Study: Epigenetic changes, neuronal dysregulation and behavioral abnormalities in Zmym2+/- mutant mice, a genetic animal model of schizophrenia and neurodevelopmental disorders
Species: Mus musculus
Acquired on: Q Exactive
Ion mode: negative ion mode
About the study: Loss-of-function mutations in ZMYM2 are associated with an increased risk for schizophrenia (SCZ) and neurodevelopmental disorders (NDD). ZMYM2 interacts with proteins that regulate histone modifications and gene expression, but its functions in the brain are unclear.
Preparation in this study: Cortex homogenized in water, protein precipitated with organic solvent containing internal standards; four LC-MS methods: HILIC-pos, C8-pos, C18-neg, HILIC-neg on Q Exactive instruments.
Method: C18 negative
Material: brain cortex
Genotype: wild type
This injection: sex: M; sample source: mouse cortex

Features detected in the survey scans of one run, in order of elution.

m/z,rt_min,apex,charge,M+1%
106.005,13.10,5.7e5,-,-
89.024,13.10,5.4e5,-,-
106.041,13.11,1.3e6,1,5
122.976,13.13,9.1e5,-,-
106.005,13.13,6.2e5,-,-
89.024,13.13,5.9e5,-,-
122.976,13.16,9.1e5,-,-
112.986,13.16,9.1e5,-,-
117.929,13.16,5.8e5,-,-
133.999,13.16,2.7e5,-,-
106.041,13.19,1.6e6,-,-
106.005,13.20,5.9e5,-,-
112.986,13.21,9.8e5,-,-
106.041,13.21,1.3e6,-,-
112.985,13.23,1.0e6,-,-
117.929,13.23,5.7e5,-,-
89.024,13.23,6.1e5,-,-
112.986,13.24,9.4e5,-,-
133.999,13.25,2.8e5,-,-
122.976,13.25,9.7e5,-,-
802.560,13.26,3.3e5,-,-
746.512,13.26,5.3e5,1,57
774.543,13.26,2.9e5,1,51
122.976,13.27,9.6e5,-,-
83.025,13.28,3.3e5,-,-
464.314,13.29,1.7e6,1,26
778.559,13.29,9.6e5,-,-
776.545,13.29,5.6e5,-,-
826.560,13.29,5.6e5,-,-
790.537,13.29,5.5e5,1,48
766.539,13.29,5.3e5,1,47
818.591,13.29,3.3e5,-,-
830.591,13.29,3.3e5,1,49
133.999,13.29,2.9e5,-,-
107.036,13.30,3.3e5,-,-
109.041,13.30,2.5e5,-,-
129.976,13.31,4.4e5,-,-
106.041,13.34,1.7e6,1,5
297.243,13.35,3.6e5,-,-
117.019,13.36,3.2e5,-,-
122.976,13.37,1.0e6,-,-
106.041,13.37,1.0e6,-,-
133.999,13.37,3.2e5,-,-
112.986,13.37,1.0e6,-,-
122.976,13.39,9.3e5,-,-
133.999,13.40,2.6e5,-,-
112.986,13.41,1.0e6,-,-
106.041,13.41,1.5e6,-,-
112.986,13.44,1.1e6,-,-
106.005,13.44,7.0e5,-,-
117.019,13.44,3.2e5,-,-
117.929,13.45,5.8e5,-,-
129.976,13.47,4.2e5,-,-
122.976,13.47,1.1e6,-,-
89.024,13.47,6.1e5,-,-
779.563,13.47,4.9e5,-,-
377.272,13.47,3.2e5,-,-
118.918,13.48,2.6e5,-,-
117.929,13.49,5.7e5,-,-
83.025,13.49,4.4e5,-,-
133.999,13.49,3.1e5,1,8
109.041,13.49,2.3e5,-,-
89.024,13.50,6.2e5,-,-
117.929,13.51,5.7e5,-,-
133.999,13.53,3.1e5,-,-
112.986,13.56,1.1e6,-,-
89.024,13.56,6.6e5,-,-
117.929,13.57,5.6e5,-,-
83.025,13.58,4.1e5,-,-
107.036,13.58,2.4e5,-,-
106.005,13.58,6.7e5,-,-
106.005,13.61,7.4e5,-,-
133.999,13.62,3.2e5,-,-
114.934,13.63,2.6e5,-,-
529.280,13.64,4.3e5,-,-
775.596,13.64,3.7e5,-,-
122.976,13.64,1.1e6,-,-
89.024,13.64,6.0e5,-,-
118.918,13.64,2.2e5,-,-
107.036,13.66,2.4e5,-,-
83.025,13.66,5.0e5,-,-
109.040,13.66,2.4e5,-,-
121.029,13.67,2.7e5,-,-
122.976,13.67,1.0e6,-,-
117.929,13.67,5.7e5,-,-
129.976,13.67,4.3e5,-,-
112.986,13.71,1.1e6,-,-
122.976,13.71,1.0e6,-,-
89.024,13.73,6.5e5,-,-
107.036,13.74,3.7e5,-,-
133.999,13.75,3.6e5,-,-
301.217,13.76,1.1e6,1,19
122.976,13.78,1.1e6,-,-
117.929,13.78,5.5e5,-,-
121.029,13.78,2.8e5,-,-
112.986,13.78,1.1e6,-,-
89.024,13.79,6.6e5,-,-
133.999,13.79,3.5e5,-,-
112.986,13.80,1.0e6,-,-
133.999,13.81,3.5e5,-,-
